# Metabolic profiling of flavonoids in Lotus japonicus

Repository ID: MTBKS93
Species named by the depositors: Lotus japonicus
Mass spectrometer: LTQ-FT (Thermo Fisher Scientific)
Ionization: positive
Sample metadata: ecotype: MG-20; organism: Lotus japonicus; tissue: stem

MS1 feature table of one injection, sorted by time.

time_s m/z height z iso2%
2423 983.1789 9.4e3 1 55
2423 406.0221 7.6e3 - -
2425 1162.2480 2.4e4 1 59
2425 581.6277 2.1e4 2 -
2425 569.6445 1.8e4 2 -
2425 550.1604 1.6e4 2 -
2425 1238.4123 1.4e4 1 -
2425 976.3645 1.1e4 1 -
2425 550.6757 9.0e3 2 -
2425 874.7393 8.5e3 2 -
2425 764.3120 8.2e3 1 -
2425 1118.3641 8.0e3 1 -
2425 677.1056 7.7e3 - -
2425 673.1104 2.3e4 1 51
2425 506.1768 1.4e4 1 -
2425 1122.2724 1.3e4 1 -
2425 314.1121 1.2e4 2 -
2425 665.1164 1.2e4 - -
2425 582.6259 9.8e3 2 -
2425 1243.3674 8.5e3 1 -
2425 595.1654 8.4e3 - -
2425 561.1592 8.1e3 2 -
2427 533.1288 2.7e4 1 -
2427 577.6308 2.0e4 2 -
2427 792.2453 1.7e4 1 -
2427 1154.2528 1.4e4 1 33
2427 1117.3608 1.4e4 - -
2429 371.1310 1.2e4 - -
2429 311.9944 9.1e3 - -
2429 411.0628 7.9e3 - -
2430 235.1803 2.4e4 1 -
2431 366.1758 2.2e4 - -
2431 308.0005 1.9e4 - -
2431 1105.4121 1.2e4 1 -
2431 449.1077 2.6e4 1 -
2432 1107.5572 2.1e4 1 -
2432 371.1312 1.1e4 - -
2432 690.2575 8.7e3 1 -
2433 471.0896 7.8e3 - -
2434 982.3551 1.2e4 1 -
2436 309.9976 2.0e4 - -
2436 1214.3726 1.3e4 1 24
2436 947.3170 1.1e4 1 -
2438 458.1655 2.0e4 1 -
2438 549.1236 9.1e3 - -
2443 1107.5574 2.6e4 1 21
2444 249.2059 2.1e4 - -
2444 1371.4903 9.1e3 1 -
2445 754.2701 1.5e4 1 -
2445 1259.3640 1.4e4 1 23
2447 304.6412 9.0e3 - -
2447 1230.4434 8.8e3 1 -
2448 687.2633 2.4e4 1 -
2448 768.2215 1.2e4 - -
2448 796.2805 9.8e3 1 -
2449 271.1878 2.8e4 - -
2449 681.2764 2.8e4 1 -
2449 684.2493 2.3e4 1 -
2449 332.6382 1.5e4 2 -
2449 380.0321 1.5e4 - -
2449 1195.4065 9.3e3 1 -
2449 221.7627 8.4e3 - -
2449 721.7816 7.4e3 2 -
2450 669.8094 3.2e4 2 -
2450 689.2848 1.6e4 2 -
2450 1349.1312 1.4e4 - -
2450 697.2712 1.3e4 - -
2451 308.0004 2.1e4 - -
2451 669.7971 1.3e4 2 -
2451 689.2049 1.2e4 1 -
2451 1351.1065 1.0e4 2 -
2451 678.8246 9.8e3 2 -
2451 446.5419 8.8e3 3 -
2451 1372.5717 8.2e3 - -
2451 533.2225 7.8e3 - -
2452 1193.5571 2.6e4 1 22
2452 1340.1167 2.0e4 1 -
2452 479.7610 1.9e4 2 -
2452 1031.5053 1.3e4 1 -
2452 651.4098 1.1e4 - -
2452 981.5020 1.1e4 1 -
2452 1067.4387 9.4e3 - -
2452 457.3674 7.3e3 - -
2453 681.3029 1.7e4 2 -
2453 1348.1280 1.6e4 2 -
2453 633.3994 1.3e4 - -
2453 1401.5299 1.2e4 1 75
2453 439.3571 1.1e4 - -
2453 615.3889 1.1e4 1 -
2453 797.4679 1.0e4 - -
2453 480.2626 9.9e3 - -
2453 479.7549 8.6e3 2 -
2453 617.4046 8.5e3 - -
2454 990.5257 1.5e4 1 -
2454 1350.6049 1.1e4 - -
2454 1349.6334 8.2e3 - -
2455 801.2232 1.9e4 1 -
2456 697.3075 1.3e4 1 -
2457 682.2335 1.5e4 - -
2457 687.1893 7.4e3 - -
2460 876.2762 8.7e3 - -
2461 943.5254 1.4e4 1 -
2461 859.2497 1.1e4 1 -
2461 809.1893 8.3e3 1 -
2462 380.0321 1.3e4 - -
2462 1105.5777 8.0e3 1 -
2463 760.3230 2.1e4 1 -
2463 249.2058 2.1e4 1 -
2463 309.9975 2.0e4 - -
2463 725.2860 1.2e4 1 -
2463 765.2785 1.1e4 - -
2464 1289.6124 7.3e3 1 -
2465 629.2299 1.1e4 1 -
2465 1347.5815 8.9e3 1 -
2465 662.8017 8.2e3 2 -
2466 634.1851 1.2e4 - -
2466 945.4732 7.7e3 1 -
2466 612.1902 7.5e3 1 -
2467 304.6418 7.7e3 - -
2469 681.2762 1.5e4 1 -
2469 815.2749 1.2e4 1 -
2469 687.2633 1.1e4 - -
2470 647.2709 1.4e4 1 -
2470 332.6411 9.6e3 2 -
2470 850.3118 8.2e3 1 -
2471 271.1877 3.0e4 1 -
2471 235.1803 2.6e4 1 -
2474 690.2575 7.5e3 - -
2475 971.3167 9.6e3 1 -
2476 410.1446 1.2e4 1 -
2479 476.2489 2.6e4 1 -
2479 641.2801 1.8e4 1 -
2479 481.2043 1.4e4 1 -
2480 271.1878 2.8e4 - -
2481 308.0005 1.9e4 - -
2481 526.2182 1.7e4 - -
2481 501.1961 9.9e3 - -
2481 1170.4587 9.1e3 1 -
2481 540.2338 8.6e3 1 -
2481 698.3111 8.1e3 - -
2483 235.1803 2.5e4 - -
2483 541.1890 2.3e4 1 -
2483 581.1205 1.5e4 1 58
2483 1121.5730 7.7e3 1 31
2484 1002.3800 2.1e4 1 18
2484 805.2910 1.9e4 1 -
2484 697.3076 1.9e4 - -
2484 1007.3367 8.7e3 1 -
2487 1119.5568 1.1e4 1 -
2487 587.1758 8.7e3 - -
2488 1347.5814 1.5e4 1 28
2490 271.1878 2.9e4 1 -
2490 235.1803 2.7e4 1 -
2491 730.2550 7.8e3 - -
2493 926.2706 1.6e4 1 -
2493 1339.6142 1.5e4 1 34
2493 959.5199 9.3e3 1 -
2493 405.2076 8.0e3 - -
2493 738.2963 8.0e3 1 -
2495 681.2539 1.1e4 1 -
2495 947.3166 1.1e4 1 -
2495 982.3545 8.5e3 1 -
2496 729.2105 2.2e4 1 55
2496 309.9974 1.8e4 - -
2496 665.2815 1.6e4 1 19
2496 802.2760 9.4e3 - -
2497 990.5258 1.5e4 1 -
2497 333.6490 1.3e4 2 -
2497 617.4045 1.1e4 1 -
2497 721.2164 8.9e3 - -
2498 689.2790 2.7e4 1 9
2498 249.2059 2.0e4 - -
2498 308.0005 1.8e4 - -
2498 848.2964 8.7e3 - -
2501 1007.3547 2.8e4 1 18
2501 1042.3904 2.1e4 1 -
2501 457.2067 1.5e4 1 -
2501 989.3431 8.4e3 - -
2501 1011.3090 8.2e3 1 -
2502 1006.3539 1.8e4 - -
2502 308.0005 1.7e4 - -
2502 1048.3493 9.0e3 - -
2502 949.3454 7.8e3 - -
2503 235.1803 2.6e4 1 -
2503 1075.4947 1.1e4 1 -
2503 1237.3955 8.4e3 1 -
2504 652.2232 1.3e4 1 -
2504 657.1788 7.3e3 - -
2505 948.3416 1.4e4 - -
2508 745.1676 1.8e4 1 47
2508 1490.4745 8.8e3 1 -
2508 737.1739 8.4e3 - -
2509 705.2361 2.0e4 1 -
2509 903.2179 1.0e4 - -
2510 855.2675 1.2e4 1 -
2511 850.3120 2.5e4 1 -
2512 841.2758 1.3e4 1 -
2513 309.9975 1.8e4 - -
2513 405.2077 8.5e3 - -
2515 1339.6151 8.9e3 1 -
2518 797.2799 1.5e4 1 -
2518 532.1596 9.8e3 2 -
2518 960.3355 8.6e3 - -
2519 989.3432 3.1e4 1 -
2519 562.3412 1.0e4 - -
2519 827.2903 9.7e3 1 -
2519 672.1328 9.7e3 - -
2519 1042.3525 9.1e3 1 31
2519 680.2273 8.1e3 - -
2519 304.6419 8.0e3 - -
2519 541.2815 7.5e3 - -
2520 665.2076 8.3e3 - -
2521 959.3323 1.2e4 - -
2521 811.2804 1.1e4 1 -
2521 977.3428 8.1e3 1 -
2521 1090.5061 8.1e3 1 -
2522 309.9975 2.1e4 - -
2522 624.2287 7.7e3 1 -
2523 589.1915 1.1e4 1 -
2523 991.3493 7.8e3 - -
2523 1007.3183 7.7e3 1 -
2524 271.1879 3.0e4 - -
2524 613.2465 1.3e4 1 -
2525 249.2059 1.8e4 1 -
2525 883.3602 1.1e4 1 -
2525 1207.5732 7.6e3 1 -
2526 1375.6130 1.4e4 1 26
2526 676.8178 7.9e3 2 -
2527 306.0995 1.2e4 2 -
2527 656.1677 9.4e3 - -
2527 665.1148 9.4e3 - -
2527 705.2760 8.3e3 - -
2527 314.6147 7.6e3 2 -
2527 317.0929 7.4e3 - -
2528 306.1021 2.8e4 2 -
2528 666.1228 2.4e4 - -
2528 678.1122 1.8e4 1 -
2528 436.1715 1.3e4 1 -
2528 685.8327 1.0e4 2 -
2528 650.1508 9.1e3 - -
2528 1245.3802 9.0e3 1 -
2528 1240.4249 8.7e3 1 -
2530 235.1803 2.0e4 - -
2530 714.2236 1.2e4 1 -
2532 918.3316 1.1e4 1 -
2533 271.1878 2.9e4 - -
2533 824.3329 7.6e3 1 -
2535 235.1803 2.6e4 1 -
2536 1339.6148 9.7e3 1 -
2537 797.2798 1.0e4 - -
2538 1008.3565 2.9e4 1 -
2538 989.3428 2.5e4 - -
2538 738.2963 1.7e4 1 -
2538 811.2800 8.2e3 1 -
2538 959.3324 7.7e3 - -
2540 532.1593 9.0e3 2 -
2541 990.3455 1.4e4 - -
2541 570.2392 1.3e4 1 -
2541 665.2076 9.9e3 - -
2541 1042.3525 8.8e3 - -
2543 235.1803 2.7e4 - -
2546 899.2959 1.3e4 1 -
2546 679.2229 9.8e3 - -
2547 873.2076 1.6e4 1 -
2547 934.3337 7.5e3 1 -
2548 249.2059 2.0e4 - -
2550 271.1878 2.9e4 1 -
2551 309.9976 1.9e4 - -
2551 1121.5726 1.5e4 1 -
2552 304.6406 9.9e3 2 -
2554 235.1803 2.4e4 - -
2555 971.3175 9.2e3 - -
2556 764.3123 9.1e3 1 -
2557 249.2058 1.9e4 - -
2558 786.2455 9.0e3 1 -
2559 689.2791 2.5e4 1 -
2559 304.6405 8.4e3 - -
2560 729.2107 2.2e4 1 64
2560 333.6492 1.8e4 2 -
2560 673.7883 1.2e4 2 -
2560 721.2167 8.5e3 - -
2560 733.2056 8.5e3 1 -
2560 333.6460 7.6e3 2 -
2560 684.2638 7.5e3 2 -
2561 271.1878 2.9e4 - -
2561 989.4945 1.6e4 - -
2561 1375.5134 1.2e4 1 71
2561 422.5293 1.0e4 3 -
2561 486.7444 9.0e3 1 -
2561 1289.5178 7.6e3 1 -
2562 973.4666 2.9e4 1 15
2562 235.1804 2.5e4 - -
2562 653.2748 2.4e4 2 -
2562 633.7876 2.2e4 2 -
2562 1329.5078 1.2e4 - -
2562 634.8020 1.1e4 - -
2562 422.5341 1.1e4 3 -
2562 665.2583 9.0e3 2 -
2562 422.5395 9.0e3 3 -
2562 1331.5078 8.2e3 - -
2562 1444.2094 7.4e3 - -
2563 1121.5353 2.7e4 1 25
2563 486.7508 2.0e4 2 -
2563 453.3364 1.8e4 - -
2563 635.4152 9.2e3 1 -
2564 471.3469 3.1e4 1 -
2564 249.2058 2.0e4 1 -
2564 1076.5265 1.7e4 1 -
2564 647.3789 1.4e4 1 -
2564 629.3685 1.3e4 1 -
2564 811.4475 1.0e4 1 -
2564 995.4815 1.0e4 1 -
2564 665.3895 9.9e3 - -
2564 676.1279 7.5e3 - -
2565 990.4974 9.0e3 - -
2565 1321.5118 8.9e3 1 -
2566 1330.5105 9.2e3 - -
2567 626.8093 2.3e4 2 -
2567 1107.5568 1.7e4 - -
2567 626.7982 1.3e4 2 -
2567 311.9946 7.5e3 - -
2567 379.0384 7.3e3 - -
2568 675.1895 2.0e4 1 -
2568 959.4809 1.4e4 1 -
2569 941.5098 1.2e4 1 -
2569 439.3569 1.0e4 - -
2569 939.2621 7.3e3 - -
2570 1275.5966 2.7e4 1 27
2570 309.9976 1.9e4 - -
2570 429.6697 1.2e4 2 -
2570 617.1861 9.1e3 - -
2570 818.2607 7.7e3 - -
2571 899.3300 2.2e4 1 -
2571 646.2850 1.4e4 2 -
2571 679.2229 1.3e4 - -
2571 653.2074 1.2e4 - -
2571 783.4889 9.0e3 - -
2571 715.1208 8.2e3 - -
2572 1108.5604 9.5e3 1 -
2572 945.5031 8.2e3 - -
2574 1240.6030 2.4e4 1 -
2575 309.9974 1.7e4 - -
2576 235.1803 2.7e4 1 -
2576 638.2877 1.3e4 2 -
2576 1246.1320 1.2e4 2 -
2576 412.5383 1.1e4 3 -
2576 1256.4586 1.0e4 1 32
2576 815.2755 9.1e3 - -
2576 490.1706 8.3e3 - -
2577 618.8006 2.3e4 2 -
2577 797.4678 1.8e4 1 -
2577 412.5428 1.2e4 3 -
2577 1248.6108 1.0e4 2 -
2577 471.7635 9.7e3 2 -
2577 412.5476 9.4e3 3 -
2577 666.7867 7.7e3 - -
2578 443.1814 1.2e4 2 -
2578 1337.5437 1.1e4 - -
2578 779.4569 9.9e3 1 -
2578 441.3727 8.5e3 - -
2578 581.3833 7.3e3 - -
2579 1345.5384 2.7e4 1 64
2579 1238.1217 2.6e4 1 -
2579 599.3942 1.6e4 1 -
2579 929.5098 1.3e4 - -
2579 925.5143 1.3e4 1 -
2579 423.3621 1.1e4 1 -
2579 965.5075 1.0e4 1 -
2579 311.9946 8.1e3 - -
2579 443.1850 7.5e3 2 -
2579 635.4153 7.3e3 - -
2580 235.1802 2.1e4 1 -
2580 308.0005 2.1e4 - -
2580 309.9976 1.9e4 - -
2580 1221.4213 1.2e4 1 -
2580 617.4046 1.2e4 1 -
2580 1247.1365 9.9e3 - -
2581 628.2806 8.5e3 - -
2582 249.2058 1.9e4 1 -
2582 1042.3908 1.5e4 1 -
2582 1253.5796 1.4e4 1 29
2582 562.3453 8.0e3 - -
2583 883.3605 2.0e4 1 -
2583 959.4835 1.0e4 - -
2584 667.2971 1.8e4 - -
2584 1323.3962 8.7e3 1 -
2584 572.3273 7.6e3 - -
2585 540.9467 9.9e3 - -
2585 510.2543 8.4e3 - -
2585 1358.4349 7.7e3 1 -
2586 271.1878 3.0e4 - -
2587 457.1982 1.2e4 - -
2589 1240.6022 1.1e4 1 -
2589 459.2223 1.0e4 - -
2590 688.2420 2.5e4 - -
2590 561.1502 8.9e3 - -
2591 308.0005 1.8e4 - -
2591 975.3186 1.1e4 1 38
2591 228.6025 9.7e3 2 -
2591 1026.4677 8.0e3 - -
